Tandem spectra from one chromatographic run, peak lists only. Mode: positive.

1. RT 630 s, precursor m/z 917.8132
[611.880, Intensität 9 | 612.885, Intensität 100 | 613.892, Intensität 67 | 614.897, Intensität 6 | 917.819, Intensität 4]

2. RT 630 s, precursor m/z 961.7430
[59.064, Intensität 16 | 264.271, Intensität 7 | 265.274, Intensität 3 | 613.889, Intensität 4 | 615.624, Intensität 3 | 632.633, Intensität 19 | 633.637, Intensität 31 | 879.741, Intensität 100 | 961.755, Intensität 41]

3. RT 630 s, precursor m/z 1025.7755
[195.037, Intensität 100 | 679.570, Intensität 22 | 680.563, Intensität 33 | 680.590, Intensität 11 | 696.515, Intensität 11 | 879.723, Intensität 23 | 905.747, Intensität 20 | 924.310, Intensität 9 | 983.789, Intensität 10 | 1025.772, Intensität 76]

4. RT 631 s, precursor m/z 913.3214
[607.850, Intensität 3 | 608.858, Intensität 30 | 609.864, Intensität 34 | 610.871, Intensität 28 | 611.877, Intensität 20 | 612.881, Intensität 12 | 613.889, Intensität 5 | 628.601, Intensität 4 | 905.752, Intensität 2 | 913.316, Intensität 100]

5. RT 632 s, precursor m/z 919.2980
[612.882, Intensität 7 | 613.889, Intensität 69 | 614.892, Intensität 100 | 615.896, Intensität 9]

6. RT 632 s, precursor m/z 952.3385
[59.062, Intensität 7 | 603.530, Intensität 6 | 606.548, Intensität 12 | 613.881, Intensität 12 | 614.891, Intensität 16 | 629.547, Intensität 6 | 630.548, Intensität 15 | 650.521, Intensität 6 | 934.790, Intensität 12 | 952.327, Intensität 100]

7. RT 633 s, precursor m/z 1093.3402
[116.968, Intensität 5 | 195.036, Intensität 90 | 523.280, Intensität 6 | 811.801, Intensität 6 | 997.780, Intensität 9 | 1027.846, Intensität 12 | 1032.753, Intensität 4 | 1057.851, Intensität 9 | 1057.886, Intensität 5 | 1093.342, Intensität 100]

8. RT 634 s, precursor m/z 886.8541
[262.253, Intensität 19 | 264.267, Intensität 3 | 518.491, Intensität 5 | 565.522, Intensität 4 | 602.584, Intensität 20 | 604.604, Intensität 10 | 612.606, Intensität 9 | 630.616, Intensität 100 | 632.625, Intensität 6 | 886.852, Intensität 31]

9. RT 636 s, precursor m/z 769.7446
[341.315, Intensität 2 | 342.308, Intensität 3 | 496.471, Intensität 1 | 510.478, Intensität 2 | 523.490, Intensität 1 | 628.531, Intensität 24 | 628.557, Intensität 6 | 696.662, Intensität 7 | 696.687, Intensität 3 | 769.751, Intensität 100]

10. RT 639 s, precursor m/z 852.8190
[550.489, Intensität 4 | 551.500, Intensität 17 | 552.506, Intensität 43 | 553.509, Intensität 40 | 577.516, Intensität 26 | 578.521, Intensität 90 | 579.524, Intensität 100 | 580.537, Intensität 3 | 581.536, Intensität 3 | 835.763, Intensität 2]

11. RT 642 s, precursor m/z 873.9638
[473.362, Intensität 21 | 474.365, Intensität 33 | 552.502, Intensität 17 | 574.488, Intensität 16 | 575.499, Intensität 16 | 576.499, Intensität 23 | 578.517, Intensität 25 | 744.650, Intensität 16 | 800.712, Intensität 85 | 856.776, Intensität 100]

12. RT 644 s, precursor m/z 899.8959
[59.064, Intensität 17 | 369.355, Intensität 12 | 578.516, Intensität 12 | 600.507, Intensität 100 | 601.524, Intensität 26 | 602.517, Intensität 74 | 817.596, Intensität 51 | 839.631, Intensität 23 | 843.811, Intensität 23 | 882.758, Intensität 33]

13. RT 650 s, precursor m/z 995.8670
[59.063, Intensität 4 | 800.786, Intensität 1 | 801.787, Intensität 4 | 910.783, Intensität 32 | 912.770, Intensität 1 | 913.780, Intensität 3 | 933.738, Intensität 1 | 935.739, Intensität 3 | 992.693, Intensität 1 | 995.865, Intensität 100]

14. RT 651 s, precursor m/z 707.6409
[59.064, Intensität 40 | 195.036, Intensität 3 | 454.965, Intensität 6 | 707.637, Intensität 100]

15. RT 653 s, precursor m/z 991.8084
[797.781, Intensität 66 | 909.782, Intensität 100]

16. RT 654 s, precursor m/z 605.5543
[177.131, Intensität 3 | 207.102, Intensität 2 | 217.018, Intensität 18 | 263.164, Intensität 3 | 264.170, Intensität 2 | 411.047, Intensität 16 | 476.235, Intensität 3 | 532.298, Intensität 2 | 545.248, Intensität 2 | 605.547, Intensität 100]

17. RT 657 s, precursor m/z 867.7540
[253.253, Intensität 4 | 578.676, Intensität 3 | 579.531, Intensität 89 | 580.535, Intensität 100 | 582.111, Intensität 5 | 865.029, Intensität 3]

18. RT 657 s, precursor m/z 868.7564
[579.533, Intensität 43 | 580.536, Intensität 100 | 581.538, Intensität 90]

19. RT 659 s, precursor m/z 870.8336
[579.535, Intensität 1 | 580.541, Intensität 8 | 581.539, Intensität 18 | 582.540, Intensität 24 | 583.545, Intensität 15 | 797.790, Intensität 1 | 812.600, Intensität 1 | 870.842, Intensität 100]

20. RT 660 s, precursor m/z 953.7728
[871.768, Intensität 100 | 953.769, Intensität 43]

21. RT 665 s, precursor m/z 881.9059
[551.501, Intensität 16 | 552.506, Intensität 24 | 579.532, Intensität 53 | 580.537, Intensität 100 | 593.549, Intensität 6 | 594.554, Intensität 12 | 607.564, Intensität 38 | 608.568, Intensität 86 | 636.597, Intensität 3 | 808.789, Intensität 9]

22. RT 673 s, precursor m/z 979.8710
[59.062, Intensität 11 | 785.592, Intensität 7 | 875.785, Intensität 8 | 875.826, Intensität 100 | 875.874, Intensität 8 | 919.561, Intensität 16 | 919.667, Intensität 47 | 919.758, Intensität 17 | 944.800, Intensität 12 | 962.832, Intensität 12]

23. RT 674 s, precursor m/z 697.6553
[59.063, Intensität 38 | 582.547, Intensität 2 | 697.663, Intensität 100]

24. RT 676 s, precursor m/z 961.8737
[59.062, Intensität 9 | 660.593, Intensität 7 | 662.590, Intensität 8 | 688.628, Intensität 15 | 724.686, Intensität 7 | 767.579, Intensität 8 | 780.759, Intensität 55 | 853.811, Intensität 7 | 853.848, Intensität 100 | 926.800, Intensität 6]

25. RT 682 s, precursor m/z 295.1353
[116.969, Intensität 57 | 134.979, Intensität 6 | 152.989, Intensität 2 | 195.036, Intensität 87 | 237.084, Intensität 100]

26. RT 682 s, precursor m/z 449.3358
[59.063, Intensität 100 | 195.042, Intensität 85 | 238.992, Intensität 54 | 285.021, Intensität 29 | 321.008, Intensität 31 | 366.957, Intensität 33 | 370.935, Intensität 22 | 388.924, Intensität 23 | 389.057, Intensität 34 | 449.337, Intensität 37]

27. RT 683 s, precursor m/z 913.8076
[719.545, Intensität 2 | 744.744, Intensität 2 | 744.765, Intensität 1 | 810.816, Intensität 8 | 869.547, Intensität 1 | 883.840, Intensität 2 | 883.892, Intensität 14 | 883.936, Intensität 2 | 913.815, Intensität 100]

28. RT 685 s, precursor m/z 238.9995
[59.050, Intensität 47 | 105.030, Intensität 95 | 116.966, Intensität 100 | 197.034, Intensität 87 | 197.061, Intensität 43]

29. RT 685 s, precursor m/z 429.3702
[116.969, Intensität 16 | 165.090, Intensität 29 | 193.022, Intensität 16 | 195.037, Intensität 53 | 264.954, Intensität 15 | 329.007, Intensität 14 | 371.055, Intensität 92 | 371.167, Intensität 27 | 383.333, Intensität 16 | 429.370, Intensität 100]

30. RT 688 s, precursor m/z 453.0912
[217.018, Intensität 32 | 259.065, Intensität 100 | 453.091, Intensität 29]

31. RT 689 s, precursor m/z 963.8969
[59.063, Intensität 5 | 627.551, Intensität 2 | 662.617, Intensität 2 | 768.581, Intensität 3 | 769.541, Intensität 3 | 859.642, Intensität 3 | 881.757, Intensität 7 | 903.862, Intensität 13 | 946.832, Intensität 1 | 963.902, Intensität 100]

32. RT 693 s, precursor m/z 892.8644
[563.544, Intensität 12 | 577.520, Intensität 15 | 591.569, Intensität 20 | 593.585, Intensität 71 | 619.600, Intensität 100 | 834.589, Intensität 11 | 845.666, Intensität 13 | 857.712, Intensität 17 | 875.838, Intensität 18 | 892.861, Intensität 91]

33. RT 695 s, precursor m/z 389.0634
[116.968, Intensität 29 | 134.978, Intensität 4 | 152.990, Intensität 2 | 195.036, Intensität 100 | 371.054, Intensität 19 | 389.063, Intensität 7]

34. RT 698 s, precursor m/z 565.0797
[116.969, Intensität 3 | 195.036, Intensität 27 | 268.950, Intensität 4 | 310.997, Intensität 8 | 329.005, Intensität 22 | 353.039, Intensität 3 | 371.054, Intensität 100 | 565.084, Intensität 12]

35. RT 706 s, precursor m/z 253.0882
[59.064, Intensität 41 | 88.938, Intensität 3 | 114.953, Intensität 3 | 116.969, Intensität 76 | 134.978, Intensität 6 | 152.989, Intensität 3 | 195.036, Intensität 100 | 253.089, Intensität 12]

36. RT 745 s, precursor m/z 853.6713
[59.063, Intensität 92 | 551.496, Intensität 10 | 552.495, Intensität 100 | 579.527, Intensität 77 | 580.541, Intensität 83 | 780.760, Intensität 58 | 793.463, Intensität 35 | 818.672, Intensität 24 | 836.675, Intensität 30]

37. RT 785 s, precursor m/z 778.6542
[221.047, Intensität 13 | 237.043, Intensität 10 | 473.328, Intensität 15 | 489.326, Intensität 5 | 491.341, Intensität 21 | 725.605, Intensität 7 | 731.579, Intensität 8 | 743.617, Intensität 100 | 761.632, Intensität 34 | 778.653, Intensität 86]

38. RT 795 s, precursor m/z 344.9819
[104.993, Intensität 24 | 180.981, Intensität 5 | 181.015, Intensität 5 | 199.025, Intensität 5 | 222.904, Intensität 3 | 262.981, Intensität 100 | 263.018, Intensität 3 | 284.963, Intensität 3 | 328.079, Intensität 23 | 344.984, Intensität 81]

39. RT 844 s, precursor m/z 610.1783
[221.086, Intensität 11 | 267.000, Intensität 8 | 281.049, Intensität 17 | 355.069, Intensität 41 | 394.039, Intensität 8 | 400.981, Intensität 4 | 549.891, Intensität 2 | 549.928, Intensität 5 | 549.990, Intensität 8 | 610.181, Intensität 100]

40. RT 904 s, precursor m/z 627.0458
[217.017, Intensität 18 | 239.000, Intensität 100 | 380.958, Intensität 4 | 393.035, Intensität 44 | 433.027, Intensität 67 | 462.950, Intensität 7 | 479.072, Intensität 3 | 544.974, Intensität 3 | 566.936, Intensität 3 | 609.049, Intensität 45]

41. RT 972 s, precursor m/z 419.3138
[128.953, Intensität 20 | 149.023, Intensität 70 | 195.036, Intensität 31 | 239.000, Intensität 17 | 298.952, Intensität 27 | 314.984, Intensität 59 | 332.989, Intensität 18 | 340.938, Intensität 15 | 358.948, Intensität 23 | 419.315, Intensität 100]

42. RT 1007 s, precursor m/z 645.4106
[59.063, Intensität 9 | 228.984, Intensität 3 | 433.012, Intensität 5 | 450.989, Intensität 4 | 472.968, Intensität 6 | 480.931, Intensität 3 | 515.016, Intensität 7 | 540.954, Intensität 3 | 626.990, Intensität 15 | 645.408, Intensität 100]

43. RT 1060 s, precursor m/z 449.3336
[59.063, Intensität 100 | 195.035, Intensität 32 | 196.040, Intensität 20 | 197.040, Intensität 20 | 238.999, Intensität 34 | 253.082, Intensität 11 | 255.096, Intensität 15 | 318.982, Intensität 22 | 388.991, Intensität 23 | 449.337, Intensität 95]

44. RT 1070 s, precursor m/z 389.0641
[116.969, Intensität 33 | 134.979, Intensität 5 | 152.989, Intensität 2 | 195.036, Intensität 100 | 371.054, Intensität 19 | 389.065, Intensität 7]

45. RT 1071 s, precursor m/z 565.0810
[116.969, Intensität 3 | 195.036, Intensität 25 | 268.951, Intensität 3 | 310.995, Intensität 5 | 329.007, Intensität 13 | 353.040, Intensität 3 | 371.053, Intensität 100 | 565.080, Intensität 10]

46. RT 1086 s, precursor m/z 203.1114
[82.999, Intensität 64 | 101.009, Intensität 100 | 119.019, Intensität 22 | 143.019, Intensität 26 | 143.054, Intensität 39 | 161.030, Intensität 8 | 161.067, Intensität 32 | 173.108, Intensität 4 | 186.121, Intensität 5 | 203.112, Intensität 16]

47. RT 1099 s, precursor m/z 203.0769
[82.999, Intensität 63 | 101.009, Intensität 100 | 111.004, Intensität 9 | 119.021, Intensität 24 | 125.027, Intensität 9 | 143.019, Intensität 13 | 143.056, Intensität 40 | 161.029, Intensität 7 | 161.064, Intensität 26 | 203.075, Intensität 14]

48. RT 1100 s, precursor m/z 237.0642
[88.937, Intensität 6 | 98.976, Intensität 23 | 114.953, Intensität 5 | 116.968, Intensität 100 | 134.978, Intensität 9 | 152.989, Intensität 3 | 158.997, Intensität 11 | 159.033, Intensität 6 | 177.006, Intensität 3 | 195.036, Intensität 82]

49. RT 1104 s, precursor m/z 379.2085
[149.023, Intensität 8 | 172.943, Intensität 17 | 214.954, Intensität 100 | 232.964, Intensität 26 | 256.966, Intensität 25 | 257.001, Intensität 9 | 258.944, Intensität 19 | 258.967, Intensität 13 | 274.978, Intensität 10 | 275.013, Intensität 14]

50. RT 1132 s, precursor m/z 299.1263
[96.952, Intensität 11 | 98.976, Intensität 13 | 130.939, Intensität 80 | 136.931, Intensität 35 | 158.995, Intensität 12 | 187.002, Intensität 100 | 217.018, Intensität 31 | 239.000, Intensität 46 | 243.063, Intensität 32 | 299.125, Intensität 61]

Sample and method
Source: Mus musculus
Sample: health: diabetic; material: Kidney; method: positive ion mode; genotype: db/db diabetic
Project: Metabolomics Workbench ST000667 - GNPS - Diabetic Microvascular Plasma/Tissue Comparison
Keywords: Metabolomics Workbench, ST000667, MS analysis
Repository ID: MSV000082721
